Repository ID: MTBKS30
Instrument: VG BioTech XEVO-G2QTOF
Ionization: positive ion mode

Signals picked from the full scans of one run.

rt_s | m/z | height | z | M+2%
409 | 469.264 | 3.5e2 | 1 | -
409 | 139.987 | 3.4e2 | - | -
409 | 111.521 | 3.1e2 | - | -
409 | 269.191 | 2.8e2 | - | -
410 | 267.173 | 2.9e2 | - | -
410 | 184.989 | 3.8e2 | - | -
410 | 437.269 | 3.3e2 | - | -
410 | 453.264 | 3.3e2 | - | -
410 | 128.950 | 3.2e2 | - | -
410 | 90.505 | 2.8e2 | - | -
411 | 169.977 | 3.7e2 | - | -
411 | 139.988 | 2.9e2 | - | -
411 | 130.967 | 2.9e2 | - | -
411 | 530.313 | 3.2e2 | - | -
411 | 170.087 | 3.1e2 | - | -
412 | 284.603 | 4.0e2 | - | -
412 | 415.224 | 3.3e2 | - | -
412 | 452.253 | 4.4e2 | - | -
412 | 530.306 | 4.3e2 | - | -
412 | 533.318 | 3.8e2 | - | -
413 | 452.261 | 3.8e2 | - | -
413 | 505.286 | 4.8e2 | - | -
413 | 266.164 | 4.9e2 | - | -
413 | 506.742 | 4.2e2 | - | -
413 | 509.255 | 4.0e2 | 1 | -
413 | 759.866 | 3.4e2 | - | -
413 | 425.304 | 3.0e2 | - | -
413 | 282.603 | 6.8e2 | - | -
413 | 526.233 | 6.5e2 | - | -
413 | 1001.495 | 4.0e2 | 2 | -
413 | 509.249 | 3.7e2 | - | -
413 | 1019.577 | 3.4e2 | - | -
413 | 171.077 | 3.2e2 | - | -
413 | 267.128 | 3.0e2 | - | -
413 | 1014.503 | 5.1e2 | - | -
413 | 171.081 | 4.7e2 | - | -
413 | 527.225 | 4.3e2 | 1 | -
413 | 956.512 | 3.5e2 | - | -
413 | 266.162 | 6.0e2 | - | -
413 | 283.627 | 5.6e2 | - | -
413 | 274.618 | 5.2e2 | - | -
413 | 434.246 | 5.0e2 | - | -
413 | 173.097 | 4.9e2 | - | -
413 | 285.605 | 4.1e2 | - | -
413 | 757.362 | 3.5e2 | - | -
413 | 996.519 | 6.1e2 | - | -
413 | 1002.499 | 4.5e2 | 1 | -
413 | 938.510 | 4.4e2 | - | -
414 | 1018.588 | 5.7e2 | - | -
414 | 247.148 | 4.3e2 | - | -
414 | 1001.467 | 3.4e2 | 1 | -
414 | 107.084 | 2.8e2 | - | -
414 | 937.542 | 2.8e2 | - | -
414 | 305.118 | 4.8e2 | - | -
414 | 995.536 | 4.8e2 | - | -
414 | 526.215 | 3.8e2 | - | -
414 | 990.570 | 3.8e2 | - | -
414 | 1002.992 | 3.7e2 | - | -
414 | 111.522 | 3.7e2 | - | -
414 | 516.723 | 2.7e2 | - | -
414 | 284.114 | 6.3e2 | - | -
414 | 281.154 | 4.4e2 | - | -
414 | 1018.568 | 3.9e2 | - | -
414 | 955.521 | 6.4e2 | 1 | -
414 | 304.620 | 5.3e2 | - | -
414 | 515.732 | 5.0e2 | - | -
414 | 151.075 | 3.1e2 | - | -
414 | 506.243 | 7.3e2 | - | -
414 | 990.553 | 4.0e2 | - | -
414 | 749.866 | 3.2e2 | - | -
414 | 634.325 | 2.8e2 | - | -
414 | 452.250 | 6.9e2 | - | -
414 | 996.505 | 5.7e2 | - | -
414 | 228.194 | 4.2e2 | - | -
414 | 471.281 | 2.8e2 | - | -
414 | 266.630 | 6.2e2 | 2 | -
414 | 274.622 | 4.4e2 | - | -
414 | 527.220 | 3.0e2 | - | -
414 | 515.231 | 7.3e2 | - | -
414 | 516.225 | 5.1e2 | 2 | -
414 | 506.221 | 4.1e2 | - | -
414 | 759.859 | 4.0e2 | - | -
414 | 1001.985 | 3.6e2 | 1 | -
414 | 514.231 | 3.2e2 | - | -
415 | 955.537 | 4.1e2 | - | -
415 | 1018.607 | 4.0e2 | 1 | -
415 | 497.225 | 3.6e2 | 2 | -
415 | 283.622 | 6.7e2 | - | -
415 | 415.227 | 5.5e2 | - | -
415 | 247.147 | 3.3e2 | - | -
415 | 758.864 | 4.8e2 | - | -
415 | 509.252 | 4.1e2 | - | -
415 | 995.496 | 6.4e2 | - | -
415 | 147.933 | 3.1e2 | - | -
415 | 530.310 | 6.4e2 | 1 | -
415 | 266.627 | 5.1e2 | - | -
415 | 139.988 | 3.1e2 | - | -
415 | 527.215 | 2.8e2 | - | -
416 | 302.176 | 3.2e2 | - | -
416 | 304.625 | 2.9e2 | - | -
